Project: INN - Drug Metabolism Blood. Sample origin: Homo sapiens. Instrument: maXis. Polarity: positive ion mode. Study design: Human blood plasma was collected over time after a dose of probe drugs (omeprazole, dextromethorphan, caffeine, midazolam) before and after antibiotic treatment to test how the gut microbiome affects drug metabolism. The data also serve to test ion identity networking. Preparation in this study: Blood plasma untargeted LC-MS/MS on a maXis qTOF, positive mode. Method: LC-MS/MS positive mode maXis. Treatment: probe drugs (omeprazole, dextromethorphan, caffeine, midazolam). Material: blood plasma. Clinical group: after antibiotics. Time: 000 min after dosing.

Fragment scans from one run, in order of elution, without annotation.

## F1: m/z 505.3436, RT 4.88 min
- above 30% of base peak: 505.3483	503.3484
- 5-30%: 493.3037	489.3551	487.2787	469.2322	458.3528	457.3507	418.2073	403.3614	403.2448	392.2411	385.2719	370.9744	338.2284	334.9968	330.3341	302.2922	292.1277	289.1770	283.1851	282.9659	226.9813	206.8950	203.1396	191.9378	149.1250	121.0651

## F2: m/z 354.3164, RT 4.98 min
- above 30% of base peak: 331.3021	313.2948
- 5-30%: 350.3091	349.3166	336.3018	332.3024	331.2567	329.2007	314.2939	311.1390	310.9886	295.2771	286.2380	275.2233	271.1331	261.2323	223.0929	139.1230	138.9122	132.1100	131.0898	127.0945	126.9987	113.0793	107.0507	103.0549	95.0155	80.9470

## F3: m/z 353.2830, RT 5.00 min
- above 30% of base peak: 331.3013
- 5-30%: 353.2859	346.1245	332.3015	331.2535	314.3068	313.2910	295.2760	255.2156	252.8200	235.2365	227.8772	217.0315	206.8228	170.9580	161.0800	152.1399	147.0832	145.1223	118.0657	115.9904	114.0771	101.0390	82.9451	81.0677	80.9462	77.0043	75.0283

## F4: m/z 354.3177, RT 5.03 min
- above 30% of base peak: 354.3185	331.3037
- 5-30%: 351.2973	350.2976	349.3130	333.3053	332.3676	332.3119	330.8762	325.1190	315.2893	314.2942	314.2736	313.2878	312.2754	295.2820	240.8904	193.0859	132.0875	131.0869	129.0733	127.1460	97.1034	95.0149	93.0292	77.0049	75.0264
- below 5%: 147.0838

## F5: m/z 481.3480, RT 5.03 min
- above 30% of base peak: 481.3522
- 5-30%: 479.3365	463.3399	443.2195	431.3504	424.3504	420.3629	377.3425	369.2804	366.8932	357.2454	340.2450	339.2441	324.7887	304.9901	279.2017	277.2151	209.0571	177.1615	168.0372	149.1303	107.0831	80.9468
- below 5%: 139.0082

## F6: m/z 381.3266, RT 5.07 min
- above 30% of base peak: 381.3272
- 5-30%: 379.3061	363.3240	343.8976	343.2179	292.2302	291.2259	267.2420	199.0704	196.8739	192.9851	153.1242	153.0524	80.9469
- below 5%: 194.9186

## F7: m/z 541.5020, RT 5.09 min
- above 30% of base peak: 541.4996
- 5-30%: 539.3589	539.2761	523.4928	522.9915	521.7147	521.3479	520.3813	511.1795	506.2935	499.0162	493.9883	485.1015	474.1393	403.2713	363.1249	335.1855	330.1960	305.0342	302.3253	289.2206	277.2063	228.9328	200.9553	153.9931	141.1144	135.1128	101.0612

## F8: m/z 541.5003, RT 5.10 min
- above 30% of base peak: 541.5065
- 5-30%: 539.4069	539.3621	524.5118	523.5076	523.4108	506.2864	503.0570	487.0865	485.3959	485.1135	483.1085	481.2030	459.9499	423.2471	406.3004	396.3073	378.1784	377.2116	350.2657	323.1939	299.1881	297.2754	272.2122	251.1236	196.8673	193.1567	140.0596

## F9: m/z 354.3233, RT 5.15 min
- above 30% of base peak: 331.3017	313.2909
- 5-30%: 354.3211	349.3252	338.3418	332.3020	303.2721	295.2776	269.2316	193.1880	153.1597	148.0857	141.1659	140.0904	129.0737	127.0931	123.1140	117.0698	113.0799	101.0349	99.0625	95.0121	93.0360	89.0300	86.0501	83.0846	77.0084	75.0262

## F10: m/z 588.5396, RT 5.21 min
- above 30% of base peak: 588.5452
- 5-30%: 585.4461	585.3752	566.3066	563.3409	553.2898	550.3145	530.1835	529.3067	493.1116	485.2521	485.1095	461.1510	452.7832	441.3157	421.8151	419.1961	411.1414	396.0912	291.2236	281.9754	258.0752	256.8246	248.8854	198.8631	165.1226	157.0016	152.0038

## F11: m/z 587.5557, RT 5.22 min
- above 30% of base peak: 587.5510
- 5-30%: 585.2630	584.4668	584.3766	564.3115	549.2914	526.2961	507.3029	475.3711	392.3847	387.1123	301.1123	293.2041	285.2068	279.2194	247.9275
- below 5%: 584.5691	566.3904	503.3084	387.9774	374.1502	373.1486	362.9102	310.1523

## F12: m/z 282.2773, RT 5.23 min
- above 30% of base peak: 282.2743
- 5-30%: 267.2481	265.2463	264.2690	248.2427	247.2487	243.2240	210.2214	195.1740	191.1785	181.1927	179.1766	170.1496	163.1441	142.1169	142.0929	128.1098	123.1185	121.1047	111.1172	109.0994	99.0783	97.1001	97.0646	95.0855	80.9462
- below 5%: 242.0302	205.1911

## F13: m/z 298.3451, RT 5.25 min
- above 30% of base peak: 298.3440
- 5-30%: 281.2353	256.2879	211.2066	164.0792	80.9466
- below 5%: 230.9048

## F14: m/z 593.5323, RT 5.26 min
- above 30% of base peak: 593.5323	575.5203
- 5-30%: 591.4177	590.9832	590.3636	579.4484	578.5632	577.5209	576.5497	576.4742	557.4000	557.3249	555.4100	546.2555	539.3677	505.2903	489.9070	418.3477	413.3448	407.3870	315.2812	288.8778	279.2419	277.2176	248.2461	245.2203	218.0434	157.0666

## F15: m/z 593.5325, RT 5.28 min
- above 30% of base peak: 593.5369
- 5-30%: 591.4295	591.2953	578.4927	577.5225	577.3248	575.5181	549.3342	543.4442	537.4142	534.2893	533.0851	514.1810	493.4170	473.8737	393.1551	382.7729	325.2148	324.2491	313.2929	311.2933	289.2063	246.9927	237.9562	221.2024	180.9788	169.1019	87.0257

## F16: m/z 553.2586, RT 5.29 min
- above 30% of base peak: 553.2559
- 5-30%: 551.6259	551.5081	550.6287	550.4940	534.2811	513.3021	506.0667	465.1124	439.3513	413.9535	379.2935	377.2640	361.2364	353.2707	328.1692	326.7240	313.1347	305.2424	239.1536	231.1777	195.1122	191.0637	163.1487	163.1105	161.1345	144.0751	119.0084

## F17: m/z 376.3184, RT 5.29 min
- above 30% of base peak: 376.3142
- 5-30%: 374.2711	337.1858	313.7477	305.0821	283.2555	228.0953	138.9081

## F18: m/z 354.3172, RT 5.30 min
- above 30% of base peak: 354.3162	331.3012	313.2892
- 5-30%: 349.3193	332.3022	319.1892	314.2897	286.1699	267.2470	243.7565	225.1794	222.9202	221.2269	161.0112	158.9638	149.0963	147.0826	135.0819	131.0869	127.0903	117.0745	113.0769	99.0651	95.0875	95.0171	85.1024	77.0038	75.0256

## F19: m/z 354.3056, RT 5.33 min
- above 30% of base peak: 331.3008	313.2943
- 5-30%: 349.3223	333.2878	332.3103	319.3142	315.3107	314.2974	310.3438	296.2804	245.2302	185.0064	156.1434	147.0816	131.0905	127.0925	117.0727	113.0767	99.0618	95.0162	77.0052
- below 5%: 350.1184	335.9394	330.2804	275.2423	246.2331	113.0574	83.0835

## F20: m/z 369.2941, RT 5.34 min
- above 30% of base peak: 369.2962
- 5-30%: 367.2852	367.2250	359.2825	335.2956	323.9992	245.2242	236.0164	200.1503	80.9471
- below 5%: 367.0661

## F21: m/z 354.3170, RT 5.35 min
- above 30% of base peak: 331.3018	313.2898
- 5-30%: 354.3207	349.3165	333.2971	332.2979	295.2889	289.2386	269.2437	253.2881	181.1239	167.1247	157.9632	147.0863	147.0619	131.0876	127.0905	117.0706	113.0789	111.0581	99.0622	97.0975	95.0347	85.0469	83.0845	77.0060	75.0247
- below 5%: 316.1604

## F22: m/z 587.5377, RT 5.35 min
- above 30% of base peak: 587.5451
- 5-30%: 578.1885	569.3352	543.5881	531.4380	530.1265	529.2549	526.8347	505.7809	475.1795	472.3221	458.9081	375.0433	300.1354	299.1311	297.1356	297.0950	224.1042	214.0099	154.0196
- below 5%: 585.2382	584.4157	555.3234	547.1928	511.3155	507.2753	505.2887	386.0724

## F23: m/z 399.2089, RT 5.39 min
- above 30% of base peak: 399.2090
- 5-30%: 381.3008	381.2393	380.2857	377.0068	367.9803	361.7910	345.2393	343.0716	311.0583	275.1597

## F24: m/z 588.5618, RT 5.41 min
- above 30% of base peak: 586.9570	586.7693	569.4401	556.2433	545.4663	531.2886	529.3353	528.7298	523.9732	511.3414	492.7458	488.2447	468.3152	458.9865	455.2425	452.7148	448.1119	445.3269	422.2740	421.8011	401.3540	330.9753	319.0817	299.1501	283.2045	279.1316	238.9757	216.9183

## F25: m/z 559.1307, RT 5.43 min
- above 30% of base peak: 559.1309
- 5-30%: 557.3757	357.0640	301.2109	281.1792
- below 5%: 543.4211	418.2596	389.9697	371.0977	362.0343	358.0650	357.2785	356.0700	343.0113	342.7866	319.2307	311.2879	302.2184	302.1964	286.9956	283.0569	245.1481	228.0898	224.0670	223.0651	167.0354	157.1212	80.9459

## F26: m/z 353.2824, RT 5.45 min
- above 30% of base peak: 332.2980	331.3026	313.2910
- 5-30%: 351.2407	349.1815	330.8791	321.2754	311.1649	308.7403	307.1483	295.2847	289.2524	287.9048	247.0586	200.0539	170.9556	169.7946	169.0861	158.9965	155.1297	145.1088	132.0844	131.0889	114.0832	101.0445	99.0639	77.0066	75.0254

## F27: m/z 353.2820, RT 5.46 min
- above 30% of base peak: 331.3021
- 5-30%: 351.1811	351.1357	349.3114	332.3040	313.2932	310.3552	297.1267	295.2797	289.1095	286.2672	258.8578	255.1392	201.0186	200.8551	197.0959	170.9972	145.1066	131.0992	130.9977	129.0722	118.0760	99.0636	87.0264	81.0702	80.9458	77.0075
- below 5%: 114.0764

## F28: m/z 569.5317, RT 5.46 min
- above 30% of base peak: 569.5287
- 5-30%: 567.5430	567.4009	567.2355	566.5639	566.4530	555.2523	552.5239	551.5043	550.4373	537.3366	536.3412	534.3201	498.9933	452.1927	317.2664	311.3094	310.3352	299.3152	295.2808	286.2617	161.1306	119.0875	117.9819
- below 5%: 537.2975	328.3353	291.1545	282.2966

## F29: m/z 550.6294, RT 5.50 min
- above 30% of base peak: 550.6298
- 5-30%: 548.2934	534.4655	523.5135	516.3137	513.3493	492.3820	489.1686	459.1754	390.9773	389.9707	389.3211	374.2813	373.2573	364.9713	353.2703	337.1394	326.9831	309.3164	309.1071	295.2514	212.2337	200.9508	196.8497	165.1156
- below 5%: 494.0079	457.1945

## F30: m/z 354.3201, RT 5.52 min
- above 30% of base peak: 354.3182	332.3046	331.3017	313.2931
- 5-30%: 352.3575	349.3122	332.2714	329.1274	314.2991	295.2807	283.2463	196.1626	161.1014	155.1050	132.0924	131.0822	127.0849	125.1284	117.0731	113.0794	103.0369	100.0603	99.0641	97.0462	95.0184	89.0419	77.0044	75.0266

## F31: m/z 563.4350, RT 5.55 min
- above 30% of base peak: 339.2484	310.3105	309.3192	299.3062	282.2793
- 5-30%: 561.5212	561.4158	561.3883	543.3134	518.3315	513.1599	499.1091	488.7381	451.0805	421.3315	391.3045	354.1918	327.3340	315.1919	306.9397	284.1956	283.2783	267.2661	262.0923	250.8996	248.1708	241.0222	240.9906

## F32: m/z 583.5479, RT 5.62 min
- above 30% of base peak: 559.0512	471.7904	415.0845	386.2361	385.2383	381.2920	374.3029	315.2344	313.2899	299.1371	185.1341	82.9407
- 5-30%: 580.4691	557.9865	496.1318	487.0728	415.1516	392.7902	391.2502	382.3364	311.2899	299.7292	298.2014	283.8318	283.1448	268.2292	190.0381	140.0708

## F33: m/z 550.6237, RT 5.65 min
- above 30% of base peak: 550.6318
- 5-30%: 534.4469	517.4421	515.3715	513.3387	468.2630	361.3166	334.7621	333.2879	299.2514	298.3489	147.1162
- below 5%: 548.4009	531.5162	526.2662	505.3575	433.3003	377.2668	314.7564	101.0668	80.9458

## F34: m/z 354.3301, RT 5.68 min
- above 30% of base peak: 332.3096	331.3040
- 5-30%: 350.1903	335.2980	333.3122	330.2793	313.2902	311.2199	295.2811	285.2662	233.1854	210.1741	167.1185	159.1158	137.0587	131.0901	127.0916	127.0574	111.1138	99.0600	85.0982	77.0033
- below 5%: 352.2310	349.3171	185.1666	121.0455

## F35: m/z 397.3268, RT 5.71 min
- above 30% of base peak: 397.3307
- 5-30%: 395.2360	349.0525	341.3193	329.1421	315.1514	248.9893	242.8452	196.9843	191.8941	185.8902	184.0380	179.0083	147.1119	132.1031	86.0976	80.9491

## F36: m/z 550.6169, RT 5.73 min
- above 30% of base peak: 548.3441	547.9507	547.5551	524.1703	502.4341	485.8082	479.2185	476.3988	391.1720	389.3371	383.1844	381.3021	372.8221	361.9705	358.7790	319.9065	311.9575	302.9508	298.3405	296.0149	289.0846	242.9082	237.0719	199.1342	183.1016	150.9954	123.0446	107.9662

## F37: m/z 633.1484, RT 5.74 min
- above 30% of base peak: 633.1510
- 5-30%: 631.4539	373.1008	371.0960	357.0666
- below 5%: 631.5178	630.4022	502.6927	500.9440	455.2264	447.1181	446.1116	442.8594	431.0894	374.0865	372.1002	359.0356	358.0686	356.0692	301.0591	279.1200	224.0598	209.0078	207.0443	177.0704	133.0852	85.9952	80.9445

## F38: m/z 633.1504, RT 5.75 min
- above 30% of base peak: 633.1493
- 5-30%: 373.0980	371.1017
- below 5%: 624.3507	618.4034	579.1277	449.1197	446.1160	431.0868	374.1018	372.1013	359.0667	358.0633	357.0736	356.0685	355.0692	343.0120	317.0815	299.0752	298.0822	281.0476	268.9495	225.0638	225.0392	224.0579	223.0645	190.9037	167.0550

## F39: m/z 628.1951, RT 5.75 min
- above 30% of base peak: 445.1148	372.0989	371.0988	356.0676	355.0666	281.0524	223.0613
- 5-30%: 625.3242	549.4555	446.1152	430.0971	429.0841	373.0900	360.0313	359.0282	358.0674	357.0693	301.0671	299.0607	297.0876	285.0091	282.0524	267.0044	265.0140	225.0402	224.0609	207.0314	149.0407

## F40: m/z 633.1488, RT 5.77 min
- above 30% of base peak: 633.1530
- 5-30%: 631.4564	630.2292	470.3571	446.1184	373.0952	357.0665	356.0710	355.0700	353.2884	344.7210	343.1141	332.1083	331.1026	323.1012	223.0608
- below 5%: 630.2820	629.2236	584.2555	566.3782	558.5604	374.1165	301.0528	287.0135	282.1133	269.0043	224.0714	212.0145

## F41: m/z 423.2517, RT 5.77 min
- above 30% of base peak: 395.2320	377.2169	361.2122	359.2094	342.1989	341.1944	231.0496	195.0623
- 5-30%: 365.2756	364.3140	360.2627	360.2148	341.1652	235.0877	221.1507	221.0561	213.0437	201.0411	200.9999	189.0025	179.0969	177.0080	174.9901	171.9921	170.9930	158.9722	156.9797	143.0142

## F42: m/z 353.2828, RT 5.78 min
- above 30% of base peak: 353.2836
- 5-30%: 331.9095	331.3027	313.2907	311.0804	254.8634	230.2112	195.1560	97.1033	95.0850
- below 5%: 351.2452	335.2908	333.1496	312.2407	295.2923	255.8562	221.1081	195.0239	131.0866	129.0714	113.0771	98.9011

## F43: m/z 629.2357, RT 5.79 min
- above 30% of base peak: 629.2369	343.1020	331.1024
- 5-30%: 627.2124	371.1222	344.1054	332.1070
- below 5%: 626.4598	626.3277	599.1161	589.4891	393.3131	390.1271	371.0902	360.0281	355.0630	345.2216	345.0689	333.1072	299.1332	299.1050	299.0572	286.0070	285.0106	283.0992	282.0488	207.0282	190.9029

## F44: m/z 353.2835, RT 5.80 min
- above 30% of base peak: 353.2784	331.2995
- 5-30%: 351.2679	349.3087	348.2858	337.3564	336.2718	313.2896	295.2748	257.2290	235.1358	209.9203	205.1609	183.0767	165.0949	153.1661	147.0852	131.0869	127.0924	89.0431
- below 5%: 349.9365

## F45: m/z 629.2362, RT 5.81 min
- above 30% of base peak: 629.2326	331.1033
- 5-30%: 627.7329	607.3909	371.0980	344.1024	343.1010	332.1008	299.1265	238.2431	223.0665	172.0166	171.0189	165.0836	80.9489
- below 5%: 627.3820	627.2375	591.4001	512.8257	486.1177	475.1985	445.1094	429.0943	355.0752	349.1543	307.2375	265.1437	190.9042

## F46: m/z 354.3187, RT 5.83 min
- above 30% of base peak: 332.3003	331.3005	313.2908
- 5-30%: 354.3137	351.3026	322.2854	312.2787	301.2527	295.2745	249.0830	231.1723	227.2400	225.0658	201.1688	200.1885	149.0817	147.0792	131.0879	130.0694	118.0742	111.0603	105.0360	101.0414	100.0651	99.0607	97.0500	95.0156	85.0458

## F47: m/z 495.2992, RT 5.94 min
- above 30% of base peak: 495.3029
- 5-30%: 492.3944	490.7987	489.7999	479.2596	457.1487	441.7813	439.7959	439.3467	428.1977	425.3218	421.3201	413.4084	406.6959	369.8240	361.7438	325.7720	302.8253	301.1487	284.8159	280.8556	229.1145	198.8649	196.8645	191.0394	190.9005	184.8880	82.9466

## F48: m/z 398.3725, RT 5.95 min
- above 30% of base peak: 339.3434	338.3420
- 5-30%: 381.3248	379.3020	366.9975	340.3974	338.2784	328.8788	321.3246	303.3087	284.1247	283.2827	283.0283	282.2737	279.2740	254.2469	240.8482	212.1951	200.1745	198.1812	159.0155	139.1507	128.1047	123.1165	121.1035	121.0663	111.0788	97.1012

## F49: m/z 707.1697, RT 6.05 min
- above 30% of base peak: 707.1706
- 5-30%: 355.0649
- below 5%: 703.2427	672.2772	644.0091	559.5276	531.4174	521.0590	473.8295	447.1090	431.0817	421.2278	381.2940	373.0941	371.1003	359.0278	357.0712	320.8320	300.0748	285.1107	282.0584	257.9554	225.0569	223.0630	192.0018	167.0577	102.0845	80.9486

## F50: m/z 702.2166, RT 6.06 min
- above 30% of base peak: 445.1290	429.0896	372.0998	371.0938	356.0628	355.0667	299.0570	297.0858
- 5-30%: 698.9555	560.5198	559.5272	559.1332	528.8618	447.1144	375.0992	373.0950	372.0472	333.1164	300.0632	285.0101	282.0500	281.0513	267.0088	225.0502	224.0669	223.0582	174.8867	167.0521

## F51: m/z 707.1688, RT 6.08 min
- above 30% of base peak: 707.1684
- below 5%: 692.3028	692.0732	644.0234	530.0720	432.0867	431.0892	374.0921	373.0834	372.1028	371.0856	360.0323	357.0796	356.0681	355.0569	355.0349	301.0597	299.0872	298.0802	248.8565	228.0410	227.0631	226.0597	224.0628	223.0575	204.0387	167.0624	136.0434
